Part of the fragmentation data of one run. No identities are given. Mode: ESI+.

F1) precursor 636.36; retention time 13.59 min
225.1121,100%;
133.0861,27%;
181.0860,23%;
163.0755,17%;
226.1154,14%;
227.1277,13%;
179.1067,13%;
173.0598,11%;
135.0806,11%;
241.1435,10%;
197.1172,9%;
169.0496,8%;
207.1017,8%;
167.0703,8%;
153.0910,7%;
177.1127,7%;
183.1016,7%;
239.1276,6%;
269.1380,5%;
137.0961,5%;
157.0861,5%;
151.1119,4%;
165.0910,3%;
175.0757,3%;
155.1070,3%;
367.2133,3%;
149.0598,2%;
247.1109,2%;
182.0895,2%;
164.0789,2%;
195.1019,2%;
195.0809,2%;
240.1325,2%;
327.1998,2%;
139.0755,2%;
379.1781,2%

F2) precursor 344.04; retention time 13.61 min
98.9847,100%;
174.9922,39%;
89.0603,12%;
133.0860,9%;
176.9891,8%;
251.0000,5%;
252.9971,3%;
177.1122,2%;
116.9951,2%

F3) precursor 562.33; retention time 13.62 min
133.0861,100%;
175.0755,44%;
167.0704,33%;
241.1434,32%;
197.1173,30%;
217.0861,30%;
239.1278,28%;
173.0598,26%;
177.1126,25%;
179.1066,15%;
219.1018,15%;
195.1015,12%;
151.1118,9%;
189.0908,8%;
218.0892,6%;
131.0704,6%;
153.0910,6%;
176.0786,6%;
134.0896,5%;
521.2757,5%;
177.0904,5%;
125.0001,5%;
240.1317,5%;
547.3187,5%;
117.0914,4%;
169.0264,4%;
139.0754,4%;
367.2138,4%;
149.0957,4%;
149.0597,4%;
341.1765,4%;
283.1757,4%;
225.1109,4%;
168.0744,4%;
239.1489,4%;
211.0959,3%

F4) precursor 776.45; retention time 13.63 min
173.0599,100%;
211.1483,71%;
255.1381,68%;
345.1688,56%;
301.1434,52%;
761.4310,45%;
177.1123,43%;
327.1595,42%;
283.1701,30%;
732.3459,29%;
237.1279,28%;
435.2381,28%;
169.1011,27%;
317.2113,26%;
407.2429,24%;
221.1335,19%;
367.2126,18%;
209.1330,16%;
167.0704,15%;
335.2219,15%;
345.2062,13%;
346.1728,13%;
256.1411,13%;
227.1434,13%;
239.1272,13%;
241.1427,12%;
174.0631,12%;
273.1490,11%;
212.1519,11%;
299.2002,11%;
283.1325,11%;
239.1450,11%;
363.2186,10%;
774.5553,10%;
223.1485,10%;
302.1458,9%

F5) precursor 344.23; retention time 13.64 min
98.9847,100%;
174.9922,37%;
89.0603,13%;
133.0861,10%;
176.9891,8%;
251.0002,5%;
252.9971,3%;
177.1121,2%;
116.9951,1%;
87.0447,1%

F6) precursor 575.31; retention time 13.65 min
133.0860,100%;
225.1119,79%;
177.1124,25%;
167.0704,22%;
187.1118,22%;
173.0597,17%;
181.0859,17%;
135.0806,16%;
179.1065,15%;
163.0753,15%;
153.0910,12%;
239.1271,11%;
541.3019,10%;
226.1151,10%;
227.1277,10%;
197.1169,9%;
169.0496,8%;
149.0599,8%;
137.0961,8%;
259.1333,8%;
207.1018,7%;
175.0760,6%;
241.1426,6%;
134.0895,6%;
131.0702,6%;
143.1066,6%;
521.2775,5%;
215.1065,5%;
151.1116,5%;
165.0910,5%;
147.1016,4%;
183.1014,4%;
139.0751,4%;
149.0959,4%;
189.0910,4%;
157.0859,4%

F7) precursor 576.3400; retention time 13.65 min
133.0860,100%;
225.1119,60%;
241.1432,28%;
187.1118,25%;
177.1127,21%;
181.0859,17%;
173.0597,17%;
179.1065,17%;
167.0704,17%;
197.1169,15%;
153.0910,15%;
163.0753,13%;
227.1278,13%;
239.1273,12%;
135.0806,11%;
149.0598,10%;
541.3022,9%;
226.1153,8%;
175.0760,8%;
134.0894,7%;
207.1011,7%;
169.0496,7%;
137.0963,7%;
259.1320,7%;
367.2116,6%;
131.0706,6%;
521.2756,6%;
151.1118,5%;
215.1066,5%;
188.1148,5%;
155.1074,5%;
183.1016,5%;
143.1066,4%;
169.1016,4%;
165.0912,4%;
139.0755,4%

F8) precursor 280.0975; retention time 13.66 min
179.0001,100%;
149.0233,61%;
118.9429,52%;
160.9895,49%;
136.9532,44%;
57.0707,10%;
90.9482,7%;
180.0025,7%;
150.0267,7%;
177.0050,4%;
72.9378,3%;
161.9920,3%;
197.0108,3%;
148.9906,3%;
116.9637,3%;
113.0601,3%;
130.9791,2%;
226.8934,2%;
89.9405,2%;
158.9941,2%;
131.9870,2%;
116.9476,2%;
74.9534,2%;
107.9508,2%;
134.9579,2%;
55.9352,2%;
230.8680,2%;
151.9766,2%;
134.9738,2%;
208.8830,1%;
132.9584,1%;
135.9454,1%;
137.9541,1%;
176.9849,1%;
119.9435,1%;
154.9638,1%

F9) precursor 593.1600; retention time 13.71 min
225.1120,100%;
285.0095,76%;
133.0861,41%;
355.0699,37%;
299.0617,30%;
239.0949,24%;
163.0754,19%;
286.0096,18%;
181.0860,17%;
179.1066,15%;
227.1281,14%;
226.1154,13%;
135.0806,12%;
356.0698,12%;
167.0704,12%;
207.1016,12%;
241.1431,12%;
197.1170,11%;
173.0598,11%;
418.9950,11%;
167.0555,10%;
183.1016,10%;
177.1128,9%;
268.9780,8%;
287.0074,8%;
137.0961,8%;
344.9764,7%;
169.0495,7%;
300.0622,6%;
151.1119,6%;
239.1272,6%;
357.0694,6%;
153.0912,5%;
303.0199,5%;
521.2747,5%;
157.0862,5%

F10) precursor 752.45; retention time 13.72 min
736.4122,100%;
720.4175,67%;
706.4020,38%;
582.3134,34%;
721.4204,32%;
508.3131,26%;
491.2862,22%;
509.2971,16%;
688.3919,11%;
175.1193,9%;
566.3182,8%;
459.2600,8%;
724.4132,8%;
722.4242,8%;
539.3077,7%;
540.3393,6%;
181.0860,5%;
163.0752,5%;
158.0923,3%;
239.1271,3%;
612.3245,3%;
173.0597,3%;
523.3130,3%;
718.4030,3%;
177.1124,3%;
187.1117,3%;
241.1430,3%;
567.3232,3%;
367.2094,2%;
732.3428,2%;
197.1168,2%;
225.1110,2%;
541.3422,2%;
546.3053,2%;
227.1274,2%;
416.2552,2%

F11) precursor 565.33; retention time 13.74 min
133.0860,100%;
197.1171,29%;
227.2004,27%;
241.1434,26%;
177.1126,23%;
167.0703,17%;
535.3154,16%;
179.1066,16%;
173.0597,13%;
239.1273,10%;
521.2752,9%;
151.1118,9%;
175.0754,8%;
211.1487,8%;
169.1012,7%;
125.0000,7%;
134.0894,6%;
534.2681,6%;
536.3157,6%;
285.1122,6%;
131.0702,6%;
283.1746,5%;
153.0911,5%;
283.1326,5%;
169.0261,5%;
149.0599,5%;
255.1388,5%;
425.8254,4%;
225.1117,4%;
242.1472,4%;
437.2334,4%;
195.0801,4%;
380.1687,4%;
195.1213,4%;
198.1200,4%;
240.1319,4%

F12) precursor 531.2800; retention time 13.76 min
113.0601,100%;
133.0861,50%;
187.1119,22%;
225.1121,21%;
177.1125,15%;
167.0701,12%;
497.2757,9%;
114.0635,7%;
215.1068,7%;
143.1066,7%;
181.0862,6%;
259.1334,6%;
173.0597,5%;
179.1063,5%;
197.1169,5%;
135.0808,5%;
163.0751,4%;
153.0913,4%;
134.0890,4%;
151.1120,4%;
239.0942,3%;
226.1145,3%;
241.1427,3%;
149.0594,3%;
227.1269,3%;
137.0961,3%;
131.0703,3%;
117.0913,3%;
169.1009,3%;
239.1270,3%;
283.1733,3%;
175.0749,3%;
207.1012,3%;
188.1151,3%;
217.0851,2%;
115.0758,2%

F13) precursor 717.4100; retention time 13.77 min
227.2005,100%;
173.0598,19%;
228.2039,17%;
177.1128,16%;
285.1115,16%;
239.1276,15%;
287.1272,14%;
317.2112,10%;
255.1381,10%;
197.0962,10%;
169.1011,10%;
241.1437,10%;
211.1481,9%;
225.0907,9%;
167.0705,8%;
153.0913,7%;
217.0859,7%;
175.0756,7%;
197.1173,7%;
179.1067,6%;
241.1223,6%;
299.2003,6%;
149.0597,6%;
367.2124,6%;
241.0866,5%;
407.2431,5%;
345.2059,5%;
151.0755,5%;
269.1168,5%;
215.1070,5%;
195.0807,5%;
237.1284,5%;
185.0964,4%;
257.1165,4%;
327.1932,4%;
435.2407,4%

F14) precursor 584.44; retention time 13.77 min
227.2006,100%;
133.0861,47%;
228.2039,16%;
173.0599,15%;
167.0704,14%;
177.1127,13%;
287.1272,13%;
241.1432,10%;
197.1174,9%;
197.0964,9%;
285.1119,8%;
179.1068,7%;
239.1278,7%;
187.1118,6%;
225.0908,6%;
550.2623,6%;
151.1119,5%;
169.1014,4%;
149.0597,4%;
195.0809,4%;
153.0910,4%;
211.1482,4%;
521.2748,3%;
147.1019,3%;
241.1221,3%;
134.0896,3%;
215.1073,3%;
175.0759,3%;
255.1393,3%;
217.0861,3%;
283.1761,3%;
131.0706,3%;
269.1165,3%;
225.1122,3%;
551.2665,3%;
195.1017,3%

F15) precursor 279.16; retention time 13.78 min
179.0001,100%;
149.0234,54%;
160.9895,53%;
118.9429,17%;
136.9533,15%;
180.0026,6%;
150.0267,5%;
177.0049,5%;
90.9482,3%;
161.9919,3%;
197.0106,3%;
158.9943,2%;
109.0319,2%;
81.0009,2%;
116.9637,2%;
113.0600,2%;
72.9378,2%;
131.9871,2%;
226.8937,2%;
148.9912,2%;
89.9404,2%;
151.9766,2%;
230.8684,2%;
130.9792,1%;
107.9508,1%;
134.9740,1%;
176.9847,1%;
125.9612,1%;
131.9508,1%;
191.0004,1%;
135.9453,1%;
116.9477,1%

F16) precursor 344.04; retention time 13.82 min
98.9847,100%;
174.9922,38%;
89.0603,19%;
133.0861,14%;
176.9891,8%;
251.0001,5%;
252.9968,3%;
177.1122,3%;
311.1963,2%;
87.0446,2%;
116.9950,1%;
327.2008,1%;
134.0893,1%

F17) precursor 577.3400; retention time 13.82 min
133.0860,100%;
187.1118,39%;
177.1127,24%;
173.0597,13%;
541.3001,12%;
181.0860,11%;
149.0598,11%;
167.0701,11%;
259.1325,11%;
215.1067,8%;
225.1116,8%;
239.1272,8%;
179.1064,7%;
134.0896,7%;
227.1268,6%;
153.0910,6%;
241.1431,6%;
197.1170,6%;
542.3094,5%;
175.0760,5%;
198.1126,5%;
188.1144,4%;
201.0908,4%;
367.2126,4%;
131.0705,4%;
151.1117,4%;
169.1012,4%;
163.0756,4%;
135.0806,4%;
521.2731,4%;
197.0963,4%;
283.1737,4%;
285.1114,4%;
173.0961,4%;
195.0802,4%;
165.0728,3%

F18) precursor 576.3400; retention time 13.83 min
133.0861,100%;
187.1118,42%;
177.1128,24%;
541.3018,13%;
259.1327,13%;
215.1066,12%;
167.0704,11%;
173.0598,11%;
181.0861,11%;
149.0598,11%;
225.1116,9%;
227.1276,7%;
241.1434,7%;
134.0895,7%;
153.0911,7%;
179.1064,7%;
197.1171,6%;
239.1272,6%;
521.2747,5%;
198.1125,5%;
143.1066,5%;
542.3046,5%;
131.0707,5%;
151.1117,5%;
188.1153,4%;
217.0865,4%;
175.0760,4%;
285.1114,4%;
197.0959,4%;
201.0907,3%;
135.0805,3%;
169.1013,3%;
183.1018,3%;
221.1379,3%;
175.0963,3%;
163.0754,3%

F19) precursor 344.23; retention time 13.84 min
98.9847,100%;
174.9922,38%;
89.0603,12%;
133.0860,9%;
176.9890,8%;
251.0001,5%;
252.9970,3%;
177.1120,2%;
116.9951,1%;
87.0447,1%;
311.1963,1%

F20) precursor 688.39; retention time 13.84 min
113.0601,100%;
133.0861,76%;
211.1482,53%;
255.1380,30%;
169.1012,22%;
105.0339,20%;
327.1593,20%;
177.1124,18%;
283.1696,14%;
173.0598,13%;
237.1277,12%;
212.1516,10%;
221.1329,10%;
673.3784,9%;
167.0703,7%;
209.1332,7%;
361.0262,7%;
223.1484,7%;
114.0633,7%;
256.1418,6%;
153.0911,6%;
317.2114,6%;
301.1434,6%;
359.0280,5%;
131.0705,5%;
239.1274,5%;
239.1446,4%;
179.1066,4%;
328.1626,4%;
360.0291,4%;
103.0394,4%;
155.0853,4%;
345.2059,4%;
105.0702,4%;
175.0758,4%;
435.2381,4%

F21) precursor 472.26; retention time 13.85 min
217.0859,100%;
113.0601,35%;
133.0860,21%;
218.0892,15%;
189.0909,14%;
173.0597,13%;
175.0755,10%;
105.0338,10%;
167.0704,7%;
171.1380,6%;
197.1173,4%;
177.1125,4%;
103.0758,3%;
179.1064,3%;
151.1116,3%;
106.0523,3%;
239.1275,3%;
145.0648,2%;
195.1017,2%;
114.0634,2%;
219.1001,2%;
153.0909,2%;
190.0942,2%;
131.0705,2%;
102.0680,2%;
134.0892,1%;
123.1167,1%;
139.0751,1%;
177.0900,1%;
241.1427,1%;
174.0632,1%;
121.1014,1%;
103.0394,1%;
171.0799,1%;
185.0805,1%;
101.0603,1%

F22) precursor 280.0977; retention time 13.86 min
179.0002,100%;
149.0234,67%;
118.9429,52%;
160.9895,47%;
136.9533,41%;
57.0707,10%;
90.9483,7%;
180.0026,7%;
150.0267,7%;
177.0050,4%;
197.0109,4%;
72.9379,3%;
116.9637,3%;
161.9918,3%;
131.9872,3%;
116.9476,2%;
55.9352,2%;
148.9908,2%;
113.0600,2%;
226.8939,2%;
230.8684,2%;
130.9793,2%;
74.9535,2%;
107.9509,2%;
89.9404,2%;
134.9581,2%;
132.9583,2%;
158.9943,2%;
151.9767,1%;
154.9639,1%;
208.8828,1%;
135.9454,1%;
119.9435,1%;
176.9847,1%;
137.9538,1%;
134.9739,1%

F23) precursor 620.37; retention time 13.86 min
133.0860,100%;
187.1118,54%;
177.1130,27%;
259.1328,21%;
585.3271,14%;
149.0598,13%;
215.1071,13%;
173.0600,12%;
167.0704,9%;
153.0910,9%;
241.1421,8%;
134.0896,8%;
239.1272,8%;
227.1275,7%;
225.1119,7%;
188.1151,7%;
197.1176,6%;
367.2127,6%;
131.0703,6%;
169.1012,5%;
179.1065,5%;
586.3292,5%;
173.0963,4%;
217.0859,4%;
201.0910,4%;
521.2727,4%;
175.0751,3%;
171.1169,3%;
163.0758,3%;
197.0968,3%;
183.1019,3%;
135.0806,3%;
175.0965,3%;
195.1210,3%;
241.1219,3%;
151.1122,3%

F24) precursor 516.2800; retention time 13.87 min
217.0860,100%;
113.0601,57%;
133.0861,33%;
175.0756,17%;
189.0910,15%;
173.0597,15%;
218.0894,15%;
167.0704,13%;
239.1277,10%;
197.1170,7%;
177.1129,7%;
179.1065,6%;
171.1379,6%;
195.1016,5%;
219.1027,5%;
151.1117,4%;
241.1426,4%;
114.0633,3%;
185.0808,3%;
145.0651,3%;
153.0910,3%;
177.0899,2%;
123.1171,2%;
171.0806,2%;
203.1069,2%;
131.0707,2%;
139.0754,2%;
149.0962,2%;
134.0893,2%;
169.0860,2%;
273.1336,2%;
147.1016,2%;
174.0632,2%;
195.1217,2%;
190.0942,2%;
367.2134,2%

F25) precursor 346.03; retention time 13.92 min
98.9846,100%;
174.9922,29%;
176.9891,12%;
89.0603,9%;
133.0860,7%;
252.9969,3%;
251.0000,3%;
113.0601,2%;
116.9951,1%;
175.9959,1%;
177.1121,1%

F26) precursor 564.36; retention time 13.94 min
133.0860,100%;
197.1171,33%;
241.1432,29%;
175.0756,22%;
535.3120,21%;
177.1129,21%;
239.1272,21%;
167.0705,18%;
211.1481,18%;
173.0599,17%;
179.1065,17%;
169.1008,13%;
151.1119,12%;
195.1014,9%;
534.2652,8%;
125.0001,8%;
521.2756,8%;
169.0260,7%;
219.1038,7%;
255.1393,6%;
134.0894,6%;
536.3179,6%;
283.1723,6%;
131.0705,6%;
217.0858,5%;
149.0597,5%;
177.0905,5%;
285.1117,5%;
153.0912,5%;
218.0890,4%;
242.1462,4%;
197.0967,4%;
225.1117,4%;
121.1015,4%;
149.0959,4%;
221.1354,4%

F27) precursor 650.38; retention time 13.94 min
239.1276,100%;
241.1432,86%;
217.0860,74%;
197.1172,70%;
175.0755,43%;
179.1066,35%;
195.1017,32%;
173.0598,31%;
177.1123,24%;
189.0910,21%;
151.1117,20%;
219.1024,18%;
177.0910,17%;
167.0705,16%;
218.0894,16%;
240.1315,16%;
367.2144,13%;
149.0961,12%;
153.0911,10%;
157.0860,7%;
193.1216,6%;
195.0810,6%;
149.0600,6%;
379.1776,6%;
169.1223,6%;
169.1013,6%;
225.1121,6%;
413.1951,6%;
219.1372,6%;
169.0260,5%;
176.0790,5%;
397.1826,5%;
521.2773,5%;
139.0754,5%;
135.0807,5%;
145.0648,5%

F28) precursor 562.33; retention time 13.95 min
217.0859,100%;
133.0860,55%;
218.0891,21%;
189.0910,21%;
241.1433,18%;
197.1171,17%;
239.1278,15%;
173.0597,14%;
177.1128,13%;
175.0755,12%;
167.0701,12%;
179.1064,9%;
195.1014,7%;
151.1119,5%;
125.0004,5%;
219.1006,5%;
169.0261,4%;
190.0941,4%;
145.0648,4%;
134.0896,4%;
117.0917,4%;
131.0705,3%;
121.1015,2%;
225.1118,2%;
149.0960,2%;
177.0906,2%;
203.1062,2%;
171.0810,2%;
169.0865,2%;
240.1319,2%;
153.0912,2%;
149.0597,2%;
221.1378,2%;
195.0830,1%;
123.1173,1%;
185.0809,1%

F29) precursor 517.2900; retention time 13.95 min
217.0859,100%;
299.0615,80%;
113.0601,31%;
344.9762,22%;
167.0557,20%;
133.0860,19%;
189.0910,16%;
218.0892,16%;
173.0597,11%;
149.0448,9%;
175.0755,9%;
359.0279,8%;
167.0703,7%;
239.0947,7%;
281.0497,6%;
225.0429,4%;
177.1129,4%;
239.1275,4%;
415.0372,3%;
283.0302,3%;
145.0650,3%;
197.1173,3%;
219.1040,3%;
223.0625,3%;
179.1065,2%;
195.1020,2%;
190.0943,2%;
114.0637,2%;
171.0808,2%;
151.1119,2%;
342.9964,2%;
174.0631,1%;
241.1443,1%;
326.9665,1%;
177.0903,1%

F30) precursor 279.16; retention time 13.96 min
179.0001,100%;
149.0234,58%;
160.9895,46%;
118.9429,18%;
136.9533,14%;
180.0025,6%;
150.0267,5%;
177.0051,5%;
197.0108,3%;
90.9482,3%;
161.9921,3%;
109.0320,3%;
158.9942,2%;
72.9378,2%;
81.0009,2%;
113.0600,2%;
131.9872,2%;
116.9638,2%;
89.9404,2%;
230.8681,2%;
226.8934,2%;
148.9899,2%;
107.9508,1%;
151.9767,1%;
130.9792,1%;
176.9849,1%;
219.0482,1%;
135.9454,1%;
131.9509,1%;
208.8833,1%;
191.0004,1%;
167.0338,1%

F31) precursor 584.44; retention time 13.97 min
227.2005,100%;
133.0861,40%;
228.2039,16%;
285.1118,15%;
173.0598,12%;
177.1129,10%;
287.1273,10%;
167.0704,8%;
241.1429,8%;
197.1174,6%;
197.0964,6%;
169.1014,5%;
241.0864,5%;
179.1067,5%;
215.1071,5%;
149.0598,5%;
239.1278,5%;
225.0911,4%;
187.1118,4%;
255.1386,4%;
211.1485,4%;
195.0808,4%;
151.0755,4%;
151.1117,4%;
153.0910,4%;
243.1403,3%;
241.1224,3%;
301.1456,3%;
257.1174,3%;
147.1017,3%;
269.1166,3%;
131.0703,3%;
213.0912,3%;
239.1061,3%;
223.0753,3%;
175.0762,3%

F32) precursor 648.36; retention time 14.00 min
217.0860,100%;
239.1277,38%;
175.0756,25%;
189.0911,23%;
173.0598,18%;
218.0893,16%;
195.1017,12%;
177.1124,12%;
219.1023,11%;
367.2118,9%;
167.0705,8%;
177.0909,6%;
241.1426,6%;
197.1174,5%;
149.0962,5%;
145.0648,4%;
171.0803,4%;
179.1064,4%;
153.0909,4%;
211.1483,4%;
277.1797,4%;
169.1013,4%;
215.1074,4%;
187.1120,3%;
190.0943,3%;
225.1120,3%;
629.3559,3%;
151.1118,3%;
134.0895,3%;
149.0597,3%;
197.0963,3%;
243.1015,3%;
293.1387,2%;
203.1069,2%;
323.1878,2%;
259.1696,2%

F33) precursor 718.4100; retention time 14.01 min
227.2005,100%;
287.1271,22%;
228.2038,21%;
177.1125,18%;
197.0963,17%;
173.0598,17%;
241.1437,13%;
217.0857,13%;
289.1436,11%;
169.1010,11%;
225.0908,10%;
239.1275,10%;
167.0705,10%;
171.1170,9%;
243.1406,8%;
197.1172,8%;
179.1065,8%;
243.1017,8%;
367.2127,7%;
241.1219,7%;
215.1069,7%;
149.0598,7%;
175.0756,7%;
269.1169,7%;
187.1116,6%;
225.1123,6%;
189.0909,6%;
211.1483,6%;
285.1112,6%;
153.0909,6%;
199.1121,5%;
195.0802,5%;
255.1380,5%;
185.0966,5%;
151.1118,5%;
213.0916,4%

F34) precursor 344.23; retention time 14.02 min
98.9847,100%;
174.9922,37%;
89.0603,15%;
133.0861,11%;
176.9891,8%;
251.0000,5%;
252.9970,3%;
177.1121,2%;
116.9951,2%;
87.0447,1%

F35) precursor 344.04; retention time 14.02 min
98.9847,100%;
174.9922,39%;
89.0603,15%;
133.0860,12%;
176.9890,8%;
251.0000,5%;
252.9969,3%;
177.1121,2%;
116.9951,2%;
87.0447,1%

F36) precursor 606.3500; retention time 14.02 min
217.0859,100%;
133.0860,39%;
189.0910,23%;
239.1275,22%;
218.0892,21%;
197.1171,19%;
241.1432,19%;
173.0598,15%;
175.0755,11%;
177.1125,9%;
195.1018,9%;
179.1065,8%;
167.0700,6%;
151.1115,6%;
177.0904,5%;
145.0650,5%;
240.1307,4%;
153.0912,3%;
149.0963,3%;
171.0806,3%;
190.0945,3%;
219.1004,3%;
225.1122,3%;
239.0973,3%;
225.0422,3%;
367.2099,3%;
169.0264,2%;
293.1392,2%;
134.0896,2%;
174.0630,2%;
185.0970,2%;
176.0789,2%;
195.0820,2%;
241.1229,1%;
239.1477,1%;
139.0754,1%

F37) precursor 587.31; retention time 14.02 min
217.0860,100%;
133.0860,59%;
189.0910,36%;
227.2006,22%;
173.0598,18%;
239.1274,16%;
218.0894,15%;
177.1127,14%;
228.2040,13%;
175.0755,12%;
167.0705,10%;
197.0963,9%;
287.1274,9%;
145.0649,7%;
169.1008,6%;
585.2680,6%;
195.1016,5%;
241.1217,5%;
190.0946,5%;
197.1172,5%;
134.0897,5%;
179.1062,5%;
219.1033,5%;
153.0910,5%;
215.1065,4%;
241.1440,4%;
225.0907,4%;
243.1005,4%;
177.0897,4%;
151.1119,4%;
289.1441,4%;
521.2731,4%;
171.0802,4%;
243.1385,4%;
131.0705,4%;
149.0597,4%

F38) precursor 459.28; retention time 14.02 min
113.0601,100%;
133.0860,46%;
125.0000,16%;
105.0339,13%;
114.0634,8%;
177.1123,8%;
169.0261,8%;
173.0597,8%;
225.0429,7%;
239.0945,7%;
167.0556,6%;
167.0703,6%;
175.0752,6%;
225.1115,6%;
299.0616,5%;
197.1175,5%;
181.0862,5%;
179.1066,5%;
151.1117,4%;
103.0760,4%;
121.0651,4%;
358.0405,4%;
134.0893,4%;
102.0682,3%;
130.1590,3%;
153.0913,3%;
169.1010,3%;
106.0523,3%;
98.9845,3%;
123.1172,2%;
239.1256,2%;
149.0451,2%;
131.0703,2%;
241.1440,2%;
211.1485,2%;
135.0810,2%

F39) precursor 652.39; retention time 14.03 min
113.0601,100%;
133.0860,35%;
197.1172,22%;
241.1434,21%;
239.1272,15%;
179.1067,13%;
105.0339,12%;
151.1118,8%;
175.0754,7%;
114.0633,7%;
211.1481,6%;
195.1018,5%;
169.1013,5%;
177.1124,5%;
173.0597,5%;
177.0909,4%;
125.0000,4%;
167.0702,4%;
240.1308,3%;
242.1467,3%;
149.0961,3%;
123.1170,3%;
121.1014,3%;
198.1208,3%;
219.1028,3%;
169.1223,3%;
217.0856,2%;
131.0704,2%;
134.0894,2%;
218.0898,2%;
153.0909,2%;
169.0260,2%;
107.0859,2%;
109.1017,2%;
109.0652,2%;
225.1119,2%

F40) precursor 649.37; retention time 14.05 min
217.0858,100%;
239.1274,31%;
189.0909,25%;
218.0892,17%;
173.0597,12%;
195.1015,10%;
175.0755,7%;
177.1123,6%;
177.0909,5%;
145.0647,4%;
167.0703,4%;
240.1311,3%;
171.0803,3%;
149.0961,3%;
190.0943,3%;
241.1428,3%;
367.2118,3%;
219.1032,3%;
179.1061,2%;
153.0909,2%;
134.0895,2%;
197.1170,2%;
157.0860,2%;
151.1118,2%;
187.1116,2%;
293.1372,1%;
169.1013,1%;
215.1062,1%;
174.0624,1%;
193.1214,1%;
149.0603,1%;
277.1809,1%;
167.1064,1%;
197.0962,1%;
379.1739,1%;
225.1121,1%

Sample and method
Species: Theonella swinhoei
MS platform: Q Exactive
Sample: material: whole sponge; strain: yellow chemotype
Dataset: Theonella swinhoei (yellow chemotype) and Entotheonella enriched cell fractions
